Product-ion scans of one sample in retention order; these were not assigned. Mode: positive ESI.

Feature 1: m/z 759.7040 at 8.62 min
#M/Z	Relative
281.051	100
505.106	98
299.062	89
504.108	82
503.107	63
429.089	60
431.087	57
430.090	57
282.052	54
355.070	49
300.063	47
415.037	41
341.018	40
416.038	38
359.028	37
283.048	37
417.036	33
356.071	33
221.084	30
301.060	30
357.068	28
342.018	27
360.029	26
343.015	21
149.044	17
361.026	17
239.094	16
147.065	13
225.042	13
222.084	11
757.780	11
326.966	9
207.032	9
223.081	8
344.976	8
295.102	8

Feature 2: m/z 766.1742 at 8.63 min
#M/Z	Relative
763.207	100
766.177	61
301.059	12
302.060	9
362.025	7
361.027	7
300.062	7
506.109	5
508.103	5
299.060	5
303.060	5
363.024	4
507.109	4
418.037	4
417.034	4
431.086	4
763.600	4
357.067	3
360.029	3
419.034	3
358.070	3
432.089	3
433.087	3
430.086	3
420.034	3
505.106	2
346.973	2
359.027	2
241.093	2
240.095	2
364.026	2
227.042	2
239.093	2
287.009	2
167.053	2
356.071	1

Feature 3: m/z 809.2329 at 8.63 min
#M/Z	Relative
766.178	100
763.207	43
809.237	34
69.046	9
766.529	7
301.060	3
302.062	2
303.057	2
419.034	2
765.180	2
363.025	2
580.538	2
508.115	2
361.023	2
359.028	2
434.097	2
432.085	2
509.107	1
301.075	1
364.024	1
362.028	1
305.070	1
300.062	1
581.536	1
357.064	1
359.069	1
507.103	1
765.230	1

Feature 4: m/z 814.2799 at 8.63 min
#M/Z	Relative
766.179	100
814.275	71
809.232	63
763.207	41
74.097	16
766.251	7
71.064	6
763.161	5
581.532	4
809.505	4
69.046	3
809.188	3
765.163	3
508.115	2
506.119	2
363.025	2
766.135	2
509.100	1
302.062	1

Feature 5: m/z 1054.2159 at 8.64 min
#M/Z	Relative
1054.224	100
1031.178	99
998.130	27
910.061	18
1014.163	7
821.995	5
909.066	5
820.994	3
836.036	3
928.079	3
747.974	2
745.978	2
746.967	2
1016.144	2
819.987	2
928.050	2
908.067	2
835.053	2
732.916	2
733.928	1
611.986	1
239.095	1
854.056	1
997.129	1

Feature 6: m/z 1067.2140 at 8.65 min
#M/Z	Relative
1067.223	100
1054.226	65
1031.179	12
59.062	9
910.068	3
1054.345	2
998.136	2
1014.178	2
1014.157	1
1063.818	1
821.994	1
1054.148	1
1016.140	1
928.067	1
971.304	1
1055.219	1

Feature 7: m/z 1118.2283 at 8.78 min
#M/Z	Relative
1118.240	100
995.131	21
1101.212	19
1011.162	14
907.062	10
1069.150	6
981.082	4
818.989	4
1083.201	3
656.580	3
893.011	3
1085.184	3
439.378	3
239.094	2
1013.145	2
906.061	2
833.046	2
994.132	2
817.990	2
925.067	1
744.970	1
730.919	1
905.057	1
804.936	1
1010.166	1
816.986	1
685.007	1
1087.170	1
993.136	1
240.097	1
596.940	1
411.347	1
728.921	1
610.984	1
299.061	1
743.969	1

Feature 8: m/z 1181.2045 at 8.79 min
#M/Z	Relative
1181.196	100
1074.128	35
1058.095	28
1164.178	11
970.025	9
1073.129	6
1057.096	6
969.025	4
1072.131	4
1118.238	3
1146.167	3
1056.099	3
1076.108	3
968.029	3
881.955	2
1132.117	2
880.952	1
1044.045	1
896.004	1
1075.110	1
995.131	1
879.957	1
988.034	1
895.008	1
1011.161	1
1101.218	1
894.005	1
907.060	1
239.094	1
967.033	1
805.944	1
807.935	1

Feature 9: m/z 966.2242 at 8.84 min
#M/Z	Relative
966.221	100
933.164	28
579.531	25
845.094	8
239.094	6
771.073	4
683.002	4
757.021	4
668.955	4
694.531	3
951.173	3
549.020	2
949.196	2
534.966	2
594.932	2
475.002	2
608.985	2
225.043	2
299.061	1
221.083	1
355.069	1
478.957	1
563.069	1
359.027	1
415.037	1
418.997	1
489.055	1
623.033	1
167.053	1
460.951	1
149.044	1
429.087	1
637.083	1
697.062	1
686.962	1
295.101	1

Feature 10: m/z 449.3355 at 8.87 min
#M/Z	Relative
413.265	100
59.063	72
436.339	45
449.334	38
391.286	35
149.022	33
301.137	7
436.280	5
167.029	4
279.165	3
411.947	1

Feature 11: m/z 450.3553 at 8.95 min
#M/Z	Relative
450.351	100
59.063	51
60.082	11
391.284	5
149.024	5
60.066	4
88.115	4
102.127	2
433.131	2
433.219	2
367.230	1
167.038	1
401.074	1
387.294	1
60.058	1
322.031	1
279.162	1
415.246	1
408.336	1
391.305	1
367.201	1
127.080	1
113.133	1

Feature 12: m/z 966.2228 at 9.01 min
#M/Z	Relative
966.224	100
933.166	33
949.200	18
845.096	17
355.070	10
757.026	9
239.095	7
832.238	7
299.062	6
668.956	6
771.078	5
683.006	5
415.036	3
594.935	3
359.028	3
534.971	3
429.089	2
623.038	2
863.103	2
549.020	2
608.987	2
225.043	2
221.084	2
503.108	2
418.995	1
475.003	1
489.054	1
285.010	1
167.054	1
775.037	1
295.102	1
149.045	1
373.080	1
460.950	1
478.964	1
697.068	1

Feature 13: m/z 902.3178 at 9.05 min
#M/Z	Relative
873.262	100
902.313	56
88.113	22
88.076	2

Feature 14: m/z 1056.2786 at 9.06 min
#M/Z	Relative
902.309	100
1056.273	83
873.262	40
933.163	35
949.194	25
845.090	9
1039.245	8
239.093	8
682.996	5
757.022	4
668.957	4
299.058	3
1007.170	2
608.986	2
1039.285	2
742.969	2
845.123	2
489.049	2
771.058	2
594.927	1
475.001	1
225.042	1
863.097	1
951.176	1
355.071	1
1007.211	1
221.082	1
167.056	1
623.049	1

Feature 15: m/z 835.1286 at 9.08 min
#M/Z	Relative
355.071	100
356.072	99
357.069	97
358.069	54
299.062	26
506.105	21
281.051	21
505.106	19
221.084	19
300.063	18
431.088	18
430.090	17
818.212	17
282.052	16
301.060	15
504.107	15
580.124	15
283.049	14
432.087	14
239.095	13
417.035	12
832.557	12
429.089	12
416.037	11
222.085	10
832.239	9
415.037	9
418.034	8
579.123	8
359.029	8
223.082	8
503.108	7
361.026	7
240.096	6
360.029	6
578.126	6

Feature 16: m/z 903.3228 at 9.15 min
#M/Z	Relative
834.239	100
903.316	41
355.070	17
357.068	14
299.062	9
88.113	9
356.072	8
301.061	5
300.063	4
239.095	4
359.028	4
505.109	4
429.091	3
417.037	3
431.088	3
361.028	3
579.128	3
360.032	2
430.091	2
415.039	2
373.081	2
416.042	2
817.199	2
285.010	2
240.096	2
420.991	2
418.994	1
241.092	1
375.077	1
489.055	1
286.010	1
504.107	1
225.044	1
346.976	1
167.054	1
843.475	1

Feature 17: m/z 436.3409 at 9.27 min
#M/Z	Relative
149.023	100
391.285	23
436.341	13
167.034	8
279.159	6
191.067	2
261.149	1
209.079	1

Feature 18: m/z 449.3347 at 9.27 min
#M/Z	Relative
59.063	100
436.339	61
391.285	60
449.335	50
149.022	40
279.161	8
401.231	7
167.039	5
191.069	5
209.079	4
167.029	2

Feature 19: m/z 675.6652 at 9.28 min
#M/Z	Relative
640.625	100
360.350	53
642.473	35
642.274	29
641.691	24
642.664	18
642.106	11
642.875	11
675.662	11
641.910	9
642.066	9
658.637	8
638.579	6
281.283	3
641.962	2
643.033	2
643.254	1
359.345	1
359.203	1

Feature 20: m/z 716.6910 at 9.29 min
#M/Z	Relative
703.695	100
716.691	64
680.617	36
59.063	33
640.625	3
714.376	1
703.607	1

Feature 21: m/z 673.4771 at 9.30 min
#M/Z	Relative
664.646	100
638.615	18
643.637	14
358.338	3
664.456	2
360.347	1
664.540	1

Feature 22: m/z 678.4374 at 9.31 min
#M/Z	Relative
643.638	100
642.634	11
362.358	6
361.355	5
641.630	5
664.648	4
363.360	3
638.614	3
360.350	2
661.647	1

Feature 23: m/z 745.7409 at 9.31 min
#M/Z	Relative
682.628	100
88.113	11
679.613	3
88.077	2
681.622	1

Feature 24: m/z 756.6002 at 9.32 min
#M/Z	Relative
756.607	100
682.627	39
696.584	27
355.251	12
745.742	8
745.713	6
373.263	5
337.242	3
714.594	2
416.312	1
415.306	1
694.389	1
679.627	1
397.298	1
635.527	1
360.362	1
681.616	1

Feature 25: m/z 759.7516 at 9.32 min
#M/Z	Relative
756.605	100
696.587	41
355.252	22
682.628	17
373.263	15
759.748	7
102.129	5
745.739	4
640.627	4
397.298	3
745.700	3
102.093	2
415.305	2
361.023	2
337.242	2
635.531	1
754.620	1
387.276	1
756.736	1
415.047	1
714.610	1
299.066	1
415.322	1
757.056	1
505.093	1
699.591	1

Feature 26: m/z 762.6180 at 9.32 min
#M/Z	Relative
762.609	100
680.620	92
756.608	18
184.073	17
696.583	9
759.599	6
702.598	5
760.215	5
682.630	3
759.751	3
760.182	2
355.249	2
640.626	2
373.262	2
759.714	1
505.100	1
299.061	1
343.257	1
679.631	1

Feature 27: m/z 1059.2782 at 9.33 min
#M/Z	Relative
680.619	100
762.605	77
1059.274	69
952.199	41
936.174	26
184.073	10
848.095	10
756.605	8
951.200	7
702.608	6
847.099	4
935.174	4
239.095	3
950.202	3
760.017	3
773.079	3
1042.270	3
954.176	3
343.259	2
686.015	2
1042.231	2
862.147	2
670.955	2
771.075	2
240.094	2
774.097	2
759.054	2
758.034	2
696.591	2
299.063	2
762.218	2
685.012	2
684.015	1
760.234	1
846.111	1
682.630	1

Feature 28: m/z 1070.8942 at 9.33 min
#M/Z	Relative
413.266	100
680.620	97
1070.897	92
1059.274	10
952.195	8
936.165	4
762.615	2
414.267	2
663.454	2

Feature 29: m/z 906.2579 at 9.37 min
#M/Z	Relative
906.256	100
429.088	55
355.070	40
341.019	12
281.052	12
221.085	12
503.108	11
359.029	10
299.063	10
889.234	9
295.104	8
415.037	7
239.095	6
903.354	5
651.145	4
577.126	4
489.056	4
369.123	4
225.043	3
400.985	3
207.033	3
267.000	2
285.010	2
147.066	2
149.045	2
475.004	1
373.081	1
418.995	1
563.074	1
427.721	1
313.114	1
873.202	1
326.966	1
73.049	1
447.099	1
353.942	1

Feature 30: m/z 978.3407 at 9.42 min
#M/Z	Relative
947.282	100
88.113	38
88.076	4
89.116	2
944.240	2
961.801	2

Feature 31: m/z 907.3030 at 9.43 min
#M/Z	Relative
429.089	100
430.091	94
355.071	77
356.072	57
221.085	20
281.052	19
341.019	18
890.232	18
359.029	17
299.062	16
504.108	13
342.020	11
239.095	11
295.103	10
904.347	10
503.107	10
360.030	10
282.052	9
415.037	8
300.063	8
222.085	7
652.146	7
416.037	7
578.125	6
296.104	6
225.043	6
369.123	4
207.032	4
490.057	4
240.096	4
489.056	3
400.985	3
370.123	3
149.045	3
285.010	3
267.000	3

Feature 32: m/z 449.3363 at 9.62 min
#M/Z	Relative
449.343	100
59.062	86
368.335	3
277.081	2
102.131	2
432.355	2
431.455	2
284.870	1
414.304	1
405.981	1
405.032	1
321.015	1

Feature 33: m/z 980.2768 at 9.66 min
#M/Z	Relative
980.272	100
503.106	43
429.088	43
355.069	30
281.051	20
299.062	16
963.250	14
221.085	13
341.018	12
415.037	12
295.104	10
359.029	8
369.122	7
977.133	6
239.096	6
963.726	4
225.043	3
207.032	3
725.163	3
489.055	3
577.125	2
147.066	2
149.045	2
651.144	2
400.984	2
267.000	2
475.003	2
563.073	2
947.218	2
326.966	1
285.010	1
313.114	1
373.080	1
344.976	1
427.723	1
73.049	1

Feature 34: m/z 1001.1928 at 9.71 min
#M/Z	Relative
1001.206	100
986.239	91
986.714	8
431.091	2
301.060	2
507.102	2
433.085	1
357.069	1
505.108	1
985.696	1
432.089	1
361.024	1

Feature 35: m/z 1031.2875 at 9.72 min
#M/Z	Relative
1001.202	100
1031.285	82
1001.681	14
954.561	6
986.235	5
69.047	5
996.646	2
1001.522	1
1014.618	1

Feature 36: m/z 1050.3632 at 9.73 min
#M/Z	Relative
1050.349	100
1031.285	29
88.113	20
1031.687	4
1001.198	4
954.561	3
88.077	2
955.578	2
1015.834	1
1001.693	1
983.771	1
986.217	1
953.582	1
966.603	1
1047.020	1
1031.164	1
997.682	1
1031.628	1
999.802	1

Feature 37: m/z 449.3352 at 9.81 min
#M/Z	Relative
413.266	100
59.063	21
301.139	6
189.009	1
220.988	1
431.261	1
431.274	1

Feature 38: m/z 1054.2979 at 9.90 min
#M/Z	Relative
1054.293	100
355.070	33
503.107	27
429.088	26
1037.271	16
281.051	14
577.127	12
221.084	10
299.062	10
295.104	8
415.037	8
341.019	7
369.123	6
1050.917	5
239.095	5
359.029	4
489.056	2
1021.239	2
225.043	2
799.182	2
207.033	2
267.000	1
147.066	1
373.081	1
400.985	1
149.045	1
285.010	1
563.075	1
725.162	1
475.003	1
326.967	1
651.145	1
313.114	1
353.942	1
443.141	1
579.532	1

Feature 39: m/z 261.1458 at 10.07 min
#M/Z	Relative
98.977	100
195.052	65
177.007	62
219.980	55
196.019	52
180.053	50
178.056	49
158.011	47
196.058	39
141.004	33
140.000	33
160.044	23
134.997	21
116.990	15
176.025	12

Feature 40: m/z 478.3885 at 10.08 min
#M/Z	Relative
88.114	100
478.387	34
413.264	22

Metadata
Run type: standard
Material: lipid standards
Dataset: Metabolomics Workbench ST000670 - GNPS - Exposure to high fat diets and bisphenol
